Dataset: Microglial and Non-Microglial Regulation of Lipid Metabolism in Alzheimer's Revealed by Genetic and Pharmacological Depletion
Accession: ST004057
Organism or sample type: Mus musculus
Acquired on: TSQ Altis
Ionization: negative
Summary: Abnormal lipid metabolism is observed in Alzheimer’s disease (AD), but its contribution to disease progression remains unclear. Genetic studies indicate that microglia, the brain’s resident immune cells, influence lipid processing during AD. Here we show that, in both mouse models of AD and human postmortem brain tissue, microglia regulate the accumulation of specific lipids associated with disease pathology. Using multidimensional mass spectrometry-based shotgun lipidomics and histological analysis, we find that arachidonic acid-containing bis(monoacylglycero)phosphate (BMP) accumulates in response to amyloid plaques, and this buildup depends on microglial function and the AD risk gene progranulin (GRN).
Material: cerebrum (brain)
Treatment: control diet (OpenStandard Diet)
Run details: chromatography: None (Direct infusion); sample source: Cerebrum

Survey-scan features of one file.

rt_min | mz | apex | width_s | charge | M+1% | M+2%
0.33 | 671.2 | 7.0e4 | 7 | - | - | -
0.33 | 808.7 | 6.7e4 | 15 | - | - | -
0.33 | 668.3 | 6.7e4 | 20 | - | - | -
0.33 | 667.0 | 6.7e4 | 13 | - | - | -
0.33 | 824.0 | 5.8e4 | 18 | - | - | -
0.35 | 609.8 | 8.8e4 | 5 | - | - | -
0.35 | 674.9 | 8.2e4 | 24 | - | - | -
0.35 | 629.3 | 7.0e4 | 11 | - | - | -
0.35 | 817.1 | 5.8e4 | 12 | - | - | -
0.35 | 890.9 | 5.6e4 | 28 | - | - | -
0.35 | 844.0 | 5.3e4 | 10 | - | - | -
0.35 | 934.5 | 4.3e4 | 8 | - | - | -
0.35 | 925.9 | 3.5e4 | 8 | - | - | -
0.36 | 620.7 | 8.7e4 | 23 | - | - | -
0.36 | 663.1 | 8.5e4 | 5 | - | - | -
0.36 | 699.9 | 7.9e4 | 15 | - | - | -
0.36 | 604.0 | 7.8e4 | 37 | - | - | -
0.36 | 669.3 | 6.7e4 | 15 | - | - | -
0.36 | 635.3 | 6.5e4 | 14 | - | - | -
0.36 | 887.0 | 6.2e4 | 4 | - | - | -
0.36 | 825.3 | 5.6e4 | 21 | - | - | -
0.36 | 967.6 | 5.4e4 | 6 | - | - | -
0.36 | 998.3 | 4.7e4 | 5 | - | - | -
0.36 | 991.4 | 4.0e4 | 12 | - | - | -
0.37 | 773.3 | 7.6e4 | 7 | - | - | -
0.37 | 755.3 | 7.5e4 | 4 | - | - | -
0.37 | 637.2 | 7.2e4 | 5 | - | - | -
0.37 | 754.5 | 6.8e4 | 18 | - | - | -
0.37 | 777.2 | 6.6e4 | 6 | - | - | -
0.37 | 623.9 | 6.5e4 | 14 | - | - | -
0.37 | 714.0 | 6.1e4 | 10 | - | - | -
0.37 | 907.0 | 5.8e4 | 10 | - | - | -
0.37 | 850.9 | 5.7e4 | 12 | - | - | -
0.37 | 996.0 | 4.7e4 | 23 | - | - | -
0.37 | 932.1 | 4.6e4 | 17 | 1 | 88 | -
0.39 | 678.1 | 1.2e5 | 7 | - | - | -
0.39 | 605.4 | 9.3e4 | 6 | 1 | 56 | -
0.39 | 694.0 | 8.3e4 | 22 | - | - | -
0.39 | 700.8 | 8.0e4 | 11 | - | - | -
0.39 | 742.8 | 7.5e4 | 10 | - | - | -
0.39 | 919.7 | 7.2e4 | 22 | - | - | -
0.39 | 789.9 | 6.8e4 | 12 | - | - | -
0.39 | 770.5 | 6.4e4 | 10 | 1 | 72 | -
0.39 | 975.9 | 4.9e4 | 12 | - | - | -
0.39 | 870.1 | 4.9e4 | 6 | - | - | -
0.39 | 939.2 | 4.7e4 | 16 | - | - | -
0.39 | 949.7 | 4.3e4 | 3 | - | - | -
0.40 | 686.0 | 1.1e5 | 9 | - | - | -
0.40 | 744.4 | 7.1e4 | 6 | - | - | -
0.40 | 613.3 | 6.9e4 | 9 | - | - | -
0.40 | 862.0 | 6.4e4 | 7 | - | - | -
0.40 | 639.5 | 6.3e4 | 4 | - | - | -
0.40 | 619.6 | 6.0e4 | 9 | - | - | -
0.40 | 865.0 | 5.7e4 | 9 | - | - | -
0.40 | 814.9 | 5.6e4 | 9 | - | - | -
0.40 | 875.5 | 4.9e4 | 10 | - | - | -
0.40 | 913.7 | 4.5e4 | 12 | - | - | -
0.40 | 977.3 | 4.0e4 | 15 | - | - | -
0.40 | 899.6 | 3.8e4 | 15 | - | - | -
0.40 | 912.0 | 3.7e4 | 8 | - | - | -
0.41 | 809.0 | 8.9e4 | 3 | - | - | -
0.41 | 602.5 | 7.9e4 | 9 | - | - | -
0.41 | 657.6 | 7.3e4 | 10 | - | - | -
0.41 | 777.7 | 6.9e4 | 3 | - | - | -
0.41 | 785.9 | 6.7e4 | 17 | - | - | -
0.41 | 761.8 | 6.5e4 | 10 | - | - | -
0.41 | 668.0 | 6.1e4 | 13 | - | - | -
0.41 | 985.9 | 5.8e4 | 4 | - | - | -
0.41 | 815.8 | 5.6e4 | 18 | - | - | -
0.41 | 959.6 | 5.2e4 | 14 | - | - | -
0.41 | 830.4 | 4.2e4 | 16 | - | - | -
0.41 | 922.9 | 4.0e4 | 12 | - | - | -
0.43 | 684.7 | 1.0e5 | 8 | - | - | -
0.43 | 728.8 | 8.0e4 | 6 | - | - | -
0.43 | 889.7 | 7.9e4 | 12 | - | - | -
0.43 | 652.9 | 7.0e4 | 13 | - | - | -
0.43 | 860.7 | 7.0e4 | 13 | - | - | -
0.43 | 816.7 | 6.6e4 | 10 | - | - | -
0.43 | 853.2 | 6.0e4 | 10 | - | - | -
0.43 | 697.7 | 4.6e4 | 7 | - | - | -
0.43 | 855.1 | 4.6e4 | 22 | - | - | -
0.43 | 994.6 | 4.4e4 | 12 | - | - | -
0.43 | 736.6 | 4.0e4 | 5 | - | - | -
0.43 | 936.7 | 3.4e4 | 3 | - | - | -
0.44 | 668.9 | 9.6e4 | 13 | - | - | -
0.44 | 612.0 | 7.2e4 | 13 | - | - | -
0.44 | 728.0 | 6.6e4 | 8 | - | - | -
0.44 | 808.2 | 6.5e4 | 14 | - | - | -
0.44 | 755.8 | 6.4e4 | 4 | - | - | -
0.44 | 773.9 | 5.8e4 | 10 | - | - | -
0.44 | 825.0 | 5.4e4 | 8 | - | - | -
0.44 | 731.5 | 5.4e4 | 6 | - | - | -
0.44 | 831.1 | 5.0e4 | 6 | - | - | -
0.44 | 943.6 | 4.7e4 | 9 | 1 | 82 | -
0.44 | 881.9 | 4.6e4 | 22 | - | - | -
0.44 | 908.3 | 4.6e4 | 6 | - | - | -
0.45 | 617.1 | 9.8e4 | 19 | - | - | -
0.45 | 726.0 | 9.5e4 | 4 | - | - | -
0.45 | 605.9 | 9.5e4 | 22 | - | - | -
0.45 | 601.0 | 9.3e4 | 27 | - | - | -
0.45 | 623.0 | 9.0e4 | 17 | - | - | -
0.45 | 688.9 | 7.9e4 | 12 | - | - | -
0.45 | 796.0 | 7.9e4 | 8 | - | - | -
0.45 | 846.9 | 7.8e4 | 19 | - | - | -
0.45 | 700.2 | 7.7e4 | 5 | - | - | -
0.45 | 625.8 | 7.5e4 | 31 | - | - | -
0.45 | 732.1 | 7.2e4 | 24 | - | - | -
0.45 | 784.0 | 6.6e4 | 16 | - | - | -
0.45 | 805.5 | 6.2e4 | 8 | - | - | -
0.45 | 896.0 | 6.1e4 | 5 | - | - | -
0.45 | 692.6 | 5.9e4 | 19 | - | - | -
0.45 | 872.4 | 5.9e4 | 4 | - | - | -
0.45 | 891.3 | 5.2e4 | 7 | - | - | -
0.45 | 999.5 | 4.9e4 | 5 | - | - | -
0.45 | 958.2 | 4.6e4 | 10 | - | - | -
0.45 | 916.1 | 4.5e4 | 17 | - | - | -
0.45 | 980.1 | 4.4e4 | 10 | - | - | -
0.47 | 883.5 | 9.2e4 | 17 | 1 | 65 | -
0.47 | 764.8 | 8.3e4 | 21 | - | - | -
0.47 | 658.0 | 7.6e4 | 9 | - | - | -
0.47 | 674.4 | 7.4e4 | 17 | - | - | -
0.47 | 752.3 | 7.4e4 | 10 | - | - | -
0.47 | 614.0 | 7.3e4 | 22 | - | - | -
0.47 | 737.7 | 7.3e4 | 17 | - | - | -
0.47 | 837.8 | 6.7e4 | 17 | - | - | -
0.47 | 842.0 | 6.0e4 | 6 | - | - | -
0.47 | 718.6 | 5.8e4 | 6 | - | - | -
0.47 | 987.6 | 5.4e4 | 9 | - | - | -
0.47 | 908.9 | 5.3e4 | 10 | - | - | -
0.47 | 826.6 | 5.2e4 | 16 | - | - | -
0.47 | 911.3 | 4.8e4 | 12 | - | - | -
0.47 | 801.5 | 4.8e4 | 14 | - | - | -
0.47 | 922.3 | 4.6e4 | 6 | - | - | -
0.47 | 921.5 | 3.4e4 | 6 | - | - | -
0.47 | 742.2 | 3.1e4 | 4 | - | - | -
0.48 | 878.2 | 6.6e4 | 12 | - | - | -
0.48 | 816.3 | 6.4e4 | 12 | - | - | -
0.48 | 740.4 | 6.3e4 | 11 | - | - | -
0.48 | 714.1 | 5.9e4 | 7 | - | - | -
0.48 | 839.2 | 5.9e4 | 9 | - | - | -
0.48 | 784.6 | 5.3e4 | 12 | - | - | -
0.48 | 734.7 | 5.2e4 | 11 | - | - | -
0.48 | 825.7 | 4.3e4 | 6 | - | - | -
0.48 | 962.4 | 4.3e4 | 12 | 1 | 93 | -
0.49 | 774.8 | 1.1e5 | 6 | - | - | -
0.49 | 820.1 | 9.3e4 | 6 | - | - | -
0.49 | 844.4 | 9.0e4 | 10 | - | - | -
0.49 | 928.6 | 7.8e4 | 6 | - | - | -
0.49 | 626.8 | 7.5e4 | 35 | - | - | -
0.49 | 628.2 | 7.4e4 | 12 | - | - | -
0.49 | 723.0 | 6.9e4 | 10 | - | - | -
0.49 | 625.3 | 6.7e4 | 13 | - | - | -
0.49 | 890.0 | 6.7e4 | 10 | - | - | -
0.49 | 646.4 | 6.2e4 | 5 | - | - | -
0.49 | 990.4 | 6.2e4 | 8 | 1 | 87 | -
0.49 | 777.1 | 5.9e4 | 12 | - | - | -
0.49 | 705.2 | 5.8e4 | 17 | - | - | -
0.49 | 904.8 | 5.7e4 | 13 | - | - | -
0.49 | 953.1 | 5.3e4 | 5 | - | - | -
0.49 | 955.3 | 4.8e4 | 12 | - | - | -
0.49 | 870.5 | 4.5e4 | 6 | - | - | -
0.49 | 894.0 | 4.4e4 | 3 | - | - | -
0.49 | 935.3 | 4.3e4 | 7 | - | - | -
0.49 | 665.5 | 4.0e4 | 9 | - | - | -
0.51 | 783.2 | 7.2e4 | 17 | - | - | -
0.51 | 682.3 | 7.0e4 | 14 | - | - | -
0.51 | 666.4 | 5.7e4 | 6 | - | - | -
0.51 | 898.3 | 4.6e4 | 20 | - | - | -
0.51 | 706.5 | 4.3e4 | 6 | - | - | -
0.51 | 771.7 | 4.3e4 | 10 | - | - | -
0.51 | 872.8 | 4.1e4 | 8 | - | - | -
0.52 | 656.1 | 8.1e4 | 27 | - | - | -
0.52 | 770.0 | 7.2e4 | 22 | - | - | -
0.52 | 930.4 | 6.8e4 | 13 | - | - | -
0.52 | 648.4 | 6.3e4 | 18 | - | - | -
0.52 | 818.8 | 5.9e4 | 15 | - | - | -
0.52 | 878.8 | 5.8e4 | 24 | - | - | -
0.52 | 903.5 | 5.6e4 | 22 | - | - | -
0.52 | 842.8 | 5.2e4 | 10 | - | - | -
0.52 | 959.1 | 4.2e4 | 6 | 1 | 91 | -
0.53 | 639.1 | 8.4e4 | 10 | - | - | -
0.53 | 645.9 | 8.4e4 | 21 | - | - | -
0.53 | 729.5 | 8.3e4 | 14 | - | - | -
0.53 | 636.8 | 8.2e4 | 34 | - | - | -
0.53 | 725.6 | 7.7e4 | 38 | - | - | -
0.53 | 690.4 | 7.2e4 | 24 | - | - | -
0.53 | 787.7 | 6.4e4 | 6 | - | - | -
0.53 | 640.8 | 6.3e4 | 8 | - | - | -
0.53 | 737.3 | 5.9e4 | 10 | - | - | -
0.53 | 985.4 | 5.2e4 | 10 | - | - | -
0.53 | 828.1 | 5.1e4 | 21 | - | - | -
0.53 | 971.7 | 4.6e4 | 4 | - | - | -
0.53 | 966.9 | 4.3e4 | 16 | - | - | -
0.53 | 895.0 | 3.9e4 | 6 | - | - | -
0.55 | 738.7 | 1.0e5 | 8 | - | - | -
0.55 | 617.3 | 8.7e4 | 4 | - | - | -
0.55 | 694.5 | 7.7e4 | 19 | - | - | -
0.55 | 623.5 | 7.3e4 | 8 | - | - | -
0.55 | 931.1 | 6.7e4 | 19 | - | - | -
0.55 | 845.4 | 6.4e4 | 20 | - | - | -
0.55 | 813.0 | 6.2e4 | 15 | - | - | -
0.55 | 949.9 | 6.1e4 | 9 | - | - | -
0.55 | 642.6 | 5.8e4 | 10 | - | - | -
0.55 | 806.0 | 5.7e4 | 9 | - | - | -
0.55 | 871.9 | 5.4e4 | 6 | - | - | -
0.55 | 806.9 | 5.2e4 | 16 | - | - | -
0.55 | 801.1 | 4.6e4 | 11 | - | - | -
0.55 | 929.9 | 4.5e4 | 6 | - | - | -
0.55 | 981.1 | 4.3e4 | 9 | - | - | -
0.56 | 627.3 | 8.3e4 | 4 | - | - | -
0.56 | 914.3 | 8.2e4 | 10 | 1 | 87 | -
0.56 | 707.1 | 8.1e4 | 14 | - | - | -
0.56 | 848.5 | 7.6e4 | 38 | - | - | -
0.56 | 649.7 | 6.9e4 | 8 | - | - | -
0.56 | 851.3 | 6.9e4 | 4 | - | - | -
0.56 | 933.6 | 6.8e4 | 9 | - | - | -
0.56 | 642.3 | 6.4e4 | 12 | - | - | -
0.56 | 931.6 | 5.8e4 | 14 | - | - | -
0.56 | 721.2 | 5.7e4 | 4 | - | - | -
0.56 | 886.9 | 5.4e4 | 6 | - | - | -
0.56 | 964.4 | 5.4e4 | 15 | - | - | -
0.56 | 968.3 | 4.7e4 | 6 | - | - | -
0.56 | 922.6 | 4.6e4 | 10 | - | - | -
0.56 | 988.0 | 4.0e4 | 11 | - | - | -
0.56 | 998.5 | 3.6e4 | 8 | - | - | -
0.57 | 601.5 | 9.4e4 | 29 | - | - | -
0.57 | 610.9 | 8.3e4 | 15 | - | - | -
0.57 | 710.6 | 8.0e4 | 30 | - | - | -
0.57 | 836.3 | 8.0e4 | 9 | - | - | -
0.57 | 704.8 | 7.0e4 | 20 | - | - | -
0.57 | 961.9 | 6.6e4 | 6 | - | - | -
0.57 | 651.8 | 6.5e4 | 9 | - | - | -
0.57 | 608.4 | 6.4e4 | 7 | - | - | -
0.57 | 894.5 | 5.8e4 | 10 | - | - | -
0.57 | 870.8 | 5.7e4 | 19 | - | - | -
0.57 | 950.5 | 5.5e4 | 4 | - | - | -
0.57 | 828.5 | 4.8e4 | 6 | - | - | -
0.57 | 983.6 | 3.8e4 | 9 | - | - | -
0.59 | 742.0 | 8.1e4 | 19 | - | - | -
0.59 | 670.0 | 7.4e4 | 4 | - | - | -
0.59 | 620.0 | 7.0e4 | 10 | - | - | -
0.59 | 863.5 | 6.8e4 | 18 | - | - | -
0.59 | 992.9 | 6.4e4 | 10 | - | - | -
0.59 | 650.0 | 6.3e4 | 6 | - | - | -
0.59 | 702.2 | 6.0e4 | 9 | - | - | -
0.59 | 869.2 | 5.9e4 | 13 | - | - | -
0.59 | 984.9 | 5.9e4 | 12 | - | - | -
0.59 | 803.9 | 5.7e4 | 8 | - | - | -
0.59 | 811.0 | 5.5e4 | 15 | - | - | -
0.59 | 926.0 | 5.3e4 | 8 | 1 | 92 | -
0.59 | 799.7 | 5.1e4 | 6 | - | - | -
0.59 | 652.1 | 4.4e4 | 7 | - | - | -
0.59 | 953.4 | 4.0e4 | 4 | - | - | -
0.59 | 719.7 | 3.7e4 | 6 | - | - | -
0.59 | 827.5 | 3.7e4 | 7 | - | - | -
0.60 | 693.5 | 1.1e5 | 16 | - | - | -
0.60 | 708.8 | 1.0e5 | 17 | - | - | -
0.60 | 753.9 | 8.9e4 | 10 | - | - | -
0.60 | 884.2 | 7.4e4 | 7 | - | - | -
0.60 | 772.1 | 6.5e4 | 8 | - | - | -
0.60 | 692.0 | 6.4e4 | 9 | - | - | -
0.60 | 681.4 | 6.3e4 | 13 | - | - | -
0.60 | 615.3 | 6.1e4 | 12 | - | - | -
0.60 | 903.0 | 5.2e4 | 24 | - | - | -
0.60 | 827.2 | 4.7e4 | 9 | - | - | -
0.60 | 963.6 | 4.7e4 | 6 | - | - | -
0.60 | 923.0 | 4.6e4 | 13 | - | - | -
0.60 | 785.3 | 4.5e4 | 6 | - | - | -
0.60 | 994.9 | 4.4e4 | 12 | - | - | -
0.60 | 929.5 | 4.3e4 | 9 | - | - | -
0.61 | 748.9 | 8.5e4 | 9 | - | - | -
0.61 | 808.5 | 7.5e4 | 19 | - | - | -
0.61 | 804.7 | 7.0e4 | 12 | - | - | -
0.61 | 912.3 | 5.9e4 | 14 | 1 | 70 | -
0.61 | 733.1 | 5.9e4 | 4 | - | - | -
0.61 | 635.8 | 5.9e4 | 17 | - | - | -
0.61 | 736.7 | 5.8e4 | 26 | - | - | -
0.61 | 929.0 | 5.5e4 | 7 | - | - | -
0.61 | 895.4 | 4.9e4 | 11 | - | - | -
0.61 | 988.5 | 4.8e4 | 19 | - | - | -
0.61 | 873.2 | 4.4e4 | 15 | - | - | -
0.61 | 924.5 | 4.2e4 | 10 | - | - | -
0.63 | 734.9 | 5.2e4 | 4 | - | - | -
0.63 | 697.4 | 4.3e4 | 6 | - | - | -
0.64 | 621.0 | 6.9e4 | 18 | - | - | -
0.64 | 760.8 | 6.9e4 | 11 | - | - | -
0.64 | 743.8 | 6.8e4 | 8 | - | - | -
0.64 | 817.2 | 6.4e4 | 13 | - | - | -
0.64 | 916.4 | 5.5e4 | 11 | - | - | -
0.64 | 866.8 | 5.5e4 | 5 | - | - | -
0.64 | 802.1 | 5.4e4 | 18 | - | - | -
0.64 | 850.4 | 5.2e4 | 7 | - | - | -
0.64 | 937.1 | 4.9e4 | 14 | - | - | -
0.64 | 830.1 | 4.5e4 | 8 | - | - | -
0.64 | 647.5 | 4.0e4 | 8 | - | - | -
0.64 | 909.5 | 3.8e4 | 10 | - | - | -
0.64 | 875.8 | 3.5e4 | 9 | - | - | -
0.65 | 611.9 | 9.6e4 | 20 | - | - | -
0.65 | 684.9 | 7.9e4 | 6 | - | - | -
0.65 | 675.8 | 6.9e4 | 28 | - | - | -
0.65 | 932.7 | 5.7e4 | 14 | - | - | -
0.65 | 781.6 | 5.2e4 | 14 | - | - | -
0.65 | 999.5 | 3.6e4 | 15 | - | - | -
0.67 | 832.6 | 9.3e4 | 15 | - | - | -
0.67 | 644.4 | 6.8e4 | 14 | - | - | -
0.67 | 713.1 | 6.6e4 | 32 | - | - | -
0.67 | 662.9 | 6.6e4 | 11 | - | - | -
0.67 | 653.7 | 6.2e4 | 18 | - | - | -
0.67 | 797.7 | 6.1e4 | 19 | - | - | -
0.67 | 971.8 | 5.9e4 | 5 | - | - | -
0.67 | 842.0 | 5.6e4 | 6 | - | - | -
0.67 | 959.0 | 4.8e4 | 10 | - | - | -
0.67 | 935.4 | 4.8e4 | 9 | - | - | -
0.67 | 992.1 | 4.7e4 | 8 | - | - | -
0.67 | 717.8 | 4.2e4 | 6 | - | - | -
0.68 | 705.8 | 7.4e4 | 10 | - | - | -
0.68 | 712.1 | 7.2e4 | 10 | - | - | -
0.68 | 646.1 | 7.1e4 | 22 | - | - | -
0.68 | 631.1 | 6.8e4 | 10 | - | - | -
0.68 | 785.6 | 6.6e4 | 6 | - | - | -
0.68 | 830.8 | 6.5e4 | 11 | - | - | -
0.68 | 850.7 | 5.1e4 | 14 | - | - | -
0.68 | 910.1 | 4.3e4 | 20 | - | - | -
0.68 | 966.5 | 3.5e4 | 11 | - | - | -
0.69 | 625.1 | 8.3e4 | 2 | - | - | -
0.69 | 877.8 | 6.2e4 | 14 | - | - | -
0.69 | 680.1 | 6.1e4 | 20 | - | - | -
0.69 | 799.6 | 6.0e4 | 10 | - | - | -
0.69 | 713.8 | 5.3e4 | 14 | - | - | -
0.69 | 906.2 | 5.1e4 | 21 | - | - | -
0.69 | 993.8 | 4.7e4 | 11 | - | - | -
0.69 | 882.1 | 4.2e4 | 5 | - | - | -
0.69 | 953.8 | 4.2e4 | 6 | - | - | -
0.69 | 964.8 | 3.9e4 | 6 | - | - | -
0.71 | 788.4 | 1.3e5 | 17 | - | - | -
0.71 | 615.9 | 9.1e4 | 15 | - | - | -
0.71 | 751.2 | 8.4e4 | 8 | - | - | -
0.71 | 660.2 | 8.3e4 | 18 | - | - | -
0.71 | 645.2 | 7.6e4 | 4 | - | - | -
0.71 | 691.5 | 7.2e4 | 21 | - | - | -
0.71 | 716.4 | 7.2e4 | 15 | - | - | -
0.71 | 825.6 | 6.9e4 | 10 | - | - | -
0.71 | 715.4 | 5.7e4 | 7 | - | - | -
0.71 | 857.1 | 5.3e4 | 6 | - | - | -
0.71 | 982.6 | 5.3e4 | 8 | - | - | -
0.71 | 989.6 | 5.0e4 | 4 | - | - | -
0.71 | 847.0 | 4.8e4 | 4 | - | - | -
0.71 | 865.0 | 3.4e4 | 9 | - | - | -
0.72 | 747.0 | 8.8e4 | 8 | - | - | -
0.72 | 627.7 | 8.3e4 | 12 | - | - | -
0.72 | 762.8 | 7.9e4 | 13 | - | - | -
0.72 | 607.9 | 7.7e4 | 19 | - | - | -
0.72 | 737.6 | 7.5e4 | 6 | - | - | -
0.72 | 733.4 | 5.7e4 | 5 | - | - | -
0.72 | 918.1 | 5.6e4 | 22 | - | - | -
0.72 | 677.7 | 5.1e4 | 9 | - | - | -
0.72 | 962.4 | 4.6e4 | 10 | - | - | -
0.73 | 649.2 | 7.3e4 | 28 | - | - | -
0.73 | 864.6 | 6.1e4 | 18 | - | - | -
0.73 | 729.2 | 6.1e4 | 9 | - | - | -
0.73 | 960.5 | 5.6e4 | 4 | - | - | -
0.73 | 933.4 | 5.4e4 | 10 | - | - | -
0.73 | 819.8 | 5.4e4 | 10 | - | - | -
0.73 | 954.3 | 5.2e4 | 14 | - | - | -
0.73 | 672.2 | 5.1e4 | 5 | - | - | -
0.73 | 796.0 | 4.8e4 | 6 | - | - | -
0.73 | 781.2 | 4.7e4 | 4 | - | - | -
0.73 | 919.6 | 4.5e4 | 10 | - | - | -
0.73 | 856.1 | 4.4e4 | 6 | - | - | -
0.73 | 873.7 | 4.4e4 | 13 | - | - | -
0.73 | 959.6 | 4.0e4 | 6 | - | - | -
0.75 | 786.2 | 8.8e4 | 7 | - | - | -
0.75 | 655.0 | 8.3e4 | 12 | - | - | -
0.75 | 610.3 | 7.0e4 | 11 | - | - | -
0.75 | 671.1 | 6.8e4 | 25 | - | - | -
0.75 | 888.9 | 6.4e4 | 7 | - | - | -
0.75 | 876.9 | 6.0e4 | 23 | - | - | -
0.75 | 883.8 | 5.9e4 | 11 | - | - | -
0.75 | 860.9 | 5.8e4 | 14 | - | - | -
0.75 | 926.2 | 5.3e4 | 6 | - | - | -
0.75 | 689.9 | 5.1e4 | 15 | - | - | -
0.75 | 947.0 | 4.7e4 | 11 | - | - | -
0.75 | 740.1 | 4.5e4 | 15 | - | - | -
0.75 | 945.3 | 4.2e4 | 14 | - | - | -
0.75 | 921.6 | 3.8e4 | 17 | - | - | -
0.75 | 955.7 | 3.5e4 | 7 | - | - | -
0.76 | 766.2 | 1.2e5 | 8 | - | - | -
0.76 | 818.4 | 7.3e4 | 26 | - | - | -
0.76 | 930.8 | 7.2e4 | 5 | - | - | -
0.76 | 966.9 | 7.1e4 | 5 | - | - | -
0.76 | 626.8 | 6.6e4 | 5 | - | - | -
0.76 | 752.2 | 6.3e4 | 8 | - | - | -
0.76 | 667.1 | 6.1e4 | 7 | - | - | -
0.76 | 998.2 | 4.6e4 | 22 | - | - | -
0.78 | 659.2 | 9.5e4 | 13 | - | - | -
0.78 | 889.5 | 7.1e4 | 22 | - | - | -
0.78 | 780.6 | 6.0e4 | 6 | - | - | -
0.78 | 637.3 | 5.8e4 | 4 | - | - | -
0.78 | 969.4 | 5.8e4 | 10 | - | - | -
0.78 | 872.4 | 4.4e4 | 5 | - | - | -
